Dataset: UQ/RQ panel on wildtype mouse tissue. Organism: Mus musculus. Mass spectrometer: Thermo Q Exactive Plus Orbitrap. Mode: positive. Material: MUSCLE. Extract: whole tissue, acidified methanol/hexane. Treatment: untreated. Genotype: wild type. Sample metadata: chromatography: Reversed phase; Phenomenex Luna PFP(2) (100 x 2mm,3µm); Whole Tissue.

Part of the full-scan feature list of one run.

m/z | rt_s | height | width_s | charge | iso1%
616.626 | 533 | 3.9e4 | 12 | - | -
830.643 | 533 | 2.1e4 | 1 | - | -
629.612 | 533 | 2.1e4 | 1 | - | -
792.547 | 533 | 2.0e4 | 2 | - | -
673.485 | 533 | 3.7e4 | 2 | - | -
811.586 | 533 | 3.3e4 | 1 | - | -
786.586 | 533 | 2.5e4 | 3 | - | -
815.651 | 533 | 2.8e4 | 5 | - | -
783.625 | 533 | 2.2e4 | 1 | - | -
878.745 | 533 | 2.2e4 | 1 | - | -
962.734 | 533 | 2.1e4 | 4 | - | -
774.447 | 533 | 2.0e4 | 3 | - | -
769.601 | 533 | 2.4e4 | 1 | - | -
902.696 | 534 | 2.3e4 | 1 | - | -
751.503 | 534 | 2.0e4 | 3 | - | -
799.573 | 534 | 4.8e4 | 12 | - | -
959.714 | 534 | 3.3e4 | 15 | - | -
967.706 | 534 | 3.2e4 | 2 | - | -
774.568 | 534 | 3.0e4 | 14 | - | -
797.567 | 534 | 3.0e4 | 3 | - | -
957.707 | 534 | 2.8e4 | 5 | 1 | 61
838.615 | 534 | 2.4e4 | 2 | - | -
771.607 | 534 | 2.3e4 | 1 | - | -
962.726 | 534 | 2.3e4 | 11 | - | -
916.693 | 534 | 5.2e4 | 17 | - | -
787.587 | 534 | 4.9e4 | 31 | - | -
945.729 | 534 | 4.8e4 | 33 | - | -
890.654 | 534 | 4.2e4 | 38 | - | -
679.474 | 534 | 3.6e4 | 5 | - | -
645.454 | 534 | 3.5e4 | 3 | - | -
955.727 | 534 | 3.4e4 | 4 | - | -
783.611 | 534 | 3.2e4 | 2 | - | -
879.747 | 534 | 3.2e4 | 3 | - | -
639.425 | 534 | 3.0e4 | 9 | - | -
827.609 | 534 | 3.0e4 | 1 | - | -
969.722 | 534 | 2.9e4 | 4 | 1 | 74
877.753 | 534 | 2.4e4 | 7 | - | -
812.629 | 534 | 2.4e4 | 3 | - | -
753.501 | 534 | 2.4e4 | 5 | - | -
699.398 | 534 | 2.4e4 | 2 | - | -
727.465 | 534 | 2.3e4 | 3 | - | -
798.672 | 534 | 2.3e4 | 6 | - | -
745.515 | 534 | 2.2e4 | 2 | - | -
967.690 | 534 | 2.8e4 | 2 | - | -
963.722 | 534 | 2.7e4 | 1 | - | -
973.736 | 534 | 2.2e4 | 4 | 1 | 65
793.571 | 534 | 2.4e4 | 3 | - | -
701.399 | 535 | 4.9e4 | 7 | - | -
789.600 | 535 | 2.9e4 | 2 | - | -
888.765 | 535 | 2.7e4 | 4 | - | -
659.531 | 535 | 2.3e4 | 5 | - | -
949.684 | 535 | 5.3e4 | 9 | - | -
947.731 | 535 | 4.1e4 | 2 | - | -
773.556 | 535 | 3.7e4 | 2 | - | -
605.410 | 535 | 3.3e4 | 8 | - | -
769.608 | 535 | 2.6e4 | 4 | - | -
971.744 | 535 | 2.6e4 | 5 | 1 | 74
930.681 | 535 | 2.3e4 | 3 | - | -
970.732 | 535 | 2.2e4 | 6 | - | -
672.517 | 535 | 2.1e4 | 5 | - | -
872.756 | 535 | 4.5e4 | 5 | - | -
785.578 | 535 | 4.2e4 | 7 | 1 | 63
843.687 | 535 | 3.7e4 | 2 | - | -
811.579 | 535 | 3.7e4 | 2 | - | -
903.637 | 535 | 3.6e4 | 1 | - | -
671.472 | 535 | 3.4e4 | 6 | - | -
902.683 | 535 | 3.1e4 | 2 | - | -
655.490 | 535 | 3.1e4 | 6 | - | -
948.711 | 535 | 2.4e4 | 1 | - | -
825.576 | 535 | 2.4e4 | 3 | - | -
609.356 | 535 | 2.2e4 | 2 | - | -
781.614 | 535 | 2.1e4 | 1 | 1 | 77
879.602 | 535 | 5.1e4 | 2 | - | -
709.505 | 535 | 4.9e4 | 10 | - | -
616.628 | 535 | 3.6e4 | 2 | - | -
954.727 | 535 | 3.2e4 | 16 | - | -
821.611 | 535 | 2.7e4 | 14 | - | -
797.626 | 535 | 2.7e4 | 1 | - | -
629.610 | 535 | 2.2e4 | 4 | - | -
830.640 | 535 | 2.1e4 | 2 | - | -
900.686 | 535 | 3.0e4 | 6 | - | -
639.411 | 535 | 2.4e4 | 3 | - | -
788.606 | 536 | 2.5e4 | 3 | - | -
844.723 | 536 | 2.1e4 | 4 | - | -
679.472 | 536 | 2.7e4 | 1 | - | -
955.741 | 536 | 2.6e4 | 2 | - | -
809.570 | 536 | 2.3e4 | 1 | 1 | 68
771.621 | 536 | 2.2e4 | 2 | - | -
839.669 | 536 | 4.5e4 | 2 | - | -
797.556 | 536 | 2.9e4 | 1 | - | -
967.706 | 536 | 2.7e4 | 2 | - | -
825.597 | 536 | 2.4e4 | 2 | - | -
902.700 | 536 | 2.4e4 | 2 | - | -
815.649 | 536 | 2.3e4 | 1 | - | -
748.541 | 536 | 2.0e4 | 3 | - | -
926.712 | 536 | 4.4e4 | 3 | - | -
947.711 | 536 | 3.9e4 | 1 | - | -
952.708 | 536 | 3.8e4 | 6 | - | -
701.414 | 536 | 3.7e4 | 1 | - | -
942.743 | 536 | 3.4e4 | 1 | - | -
